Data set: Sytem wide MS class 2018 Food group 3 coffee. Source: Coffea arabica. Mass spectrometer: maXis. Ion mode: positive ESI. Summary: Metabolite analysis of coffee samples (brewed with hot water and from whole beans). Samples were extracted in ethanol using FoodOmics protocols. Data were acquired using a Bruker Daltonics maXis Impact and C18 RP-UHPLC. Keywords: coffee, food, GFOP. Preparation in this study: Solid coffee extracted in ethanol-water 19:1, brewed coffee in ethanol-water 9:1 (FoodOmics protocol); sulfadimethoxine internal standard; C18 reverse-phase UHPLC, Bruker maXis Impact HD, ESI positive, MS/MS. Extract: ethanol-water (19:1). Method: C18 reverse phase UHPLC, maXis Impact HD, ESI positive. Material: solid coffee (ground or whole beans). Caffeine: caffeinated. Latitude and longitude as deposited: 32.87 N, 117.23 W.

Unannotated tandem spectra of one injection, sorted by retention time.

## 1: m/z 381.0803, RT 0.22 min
128.0242: 10
146.0231: 11
149.0273: 14
152.0233: 13
155.0267: 60
159.0008: 10
161.0283: 32
170.0341: 31
177.0049: 11
182.0327: 13
182.9985: 16
191.0393: 79
200.0437: 159
201.0074: 11
203.0522: 1000
204.0553: 47
205.0636: 10
209.0481: 19
219.0235: 17
234.9915: 11
237.0281: 10
277.0054: 10
381.0790: 527

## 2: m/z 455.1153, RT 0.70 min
173.0299: 25
201.0089: 24
293.0581: 51
329.0816: 29
455.1160: 1000

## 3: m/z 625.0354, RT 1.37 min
331.9539: 13
393.9703: 21
413.9771: 16
415.9726: 17
455.9876: 21
475.9942: 22
477.9882: 44
540.0065: 117
541.0075: 16
558.0173: 39
622.0288: 1000
623.0314: 168

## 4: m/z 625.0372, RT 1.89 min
331.9544: 15
393.9711: 24
413.9749: 16
415.9728: 18
455.9864: 22
475.9937: 30
477.9887: 45
540.0058: 121
541.0083: 15
558.0173: 41
622.0290: 1000
623.0317: 187

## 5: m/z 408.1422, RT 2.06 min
138.0651: 70
144.0372: 164
153.0398: 85
166.0436: 93
175.0479: 119
194.0793: 192
195.0599: 98
195.0874: 264
196.0459: 92
201.0720: 75
204.0624: 268
210.0772: 72
214.0581: 57
217.0701: 456
218.0729: 68
232.0716: 976
235.0782: 156
241.0766: 1000
242.0805: 131
251.0428: 57
269.0570: 152
273.0455: 139
287.0605: 57
320.1082: 374

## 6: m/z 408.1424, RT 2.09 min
122.0404: 54
138.0656: 50
144.0367: 165
149.0830: 49
153.0423: 143
166.0445: 254
175.0501: 175
194.0779: 107
195.0580: 47
195.0867: 143
196.0468: 67
201.0726: 37
204.0632: 147
210.0760: 68
214.0561: 39
217.0698: 391
223.0676: 119
232.0720: 1000
232.2796: 28
233.0318: 32
233.0721: 32
235.0819: 90
241.0772: 958
242.0845: 42
251.0459: 31
255.0384: 43
269.0573: 111
273.0527: 96
287.0622: 124
320.1071: 332

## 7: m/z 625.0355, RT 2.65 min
331.9553: 12
393.9712: 24
413.9773: 17
415.9719: 12
455.9879: 19
475.9933: 24
477.9892: 40
540.0057: 110
541.0098: 15
558.0170: 37
622.0287: 1000
623.0314: 183

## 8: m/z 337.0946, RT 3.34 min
89.0368: 37
117.0320: 134
135.0430: 336
145.0299: 152
163.0383: 1000
164.0450: 86
303.1220: 48

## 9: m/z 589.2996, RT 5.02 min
287.1119: 61
558.0101: 66
586.2498: 73
589.2999: 1000

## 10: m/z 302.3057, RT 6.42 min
88.0762: 65
106.0849: 33
284.2935: 165
302.3070: 1000

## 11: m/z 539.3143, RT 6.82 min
104.1066: 268
146.9803: 130
337.2748: 130
439.2195: 46
473.1924: 35
483.2478: 1000
484.2518: 119
539.3210: 34

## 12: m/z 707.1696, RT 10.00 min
184.8876: 27
707.1680: 1000

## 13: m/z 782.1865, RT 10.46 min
216.9188: 46
317.8672: 45
782.1873: 1000

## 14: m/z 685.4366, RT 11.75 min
685.2535: 5
685.4360: 1000

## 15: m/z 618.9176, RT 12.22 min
331.9501: 159
368.9487: 122
393.9699: 308
455.9892: 278
457.9737: 126
475.9868: 146
477.9881: 268
540.0031: 1000
558.0153: 324
615.5837: 890
616.5872: 558

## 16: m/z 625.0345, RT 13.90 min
331.9526: 12
351.9593: 12
393.9705: 26
413.9790: 18
415.9716: 18
455.9868: 20
475.9937: 27
477.9886: 40
540.0064: 113
541.0084: 14
558.0156: 39
622.0288: 1000
623.0320: 176

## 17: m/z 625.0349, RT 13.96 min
331.9524: 13
393.9715: 24
413.9776: 18
415.9739: 16
455.9856: 19
475.9932: 26
477.9888: 44
540.0058: 119
541.0091: 16
558.0157: 38
622.0286: 1000
623.0327: 179
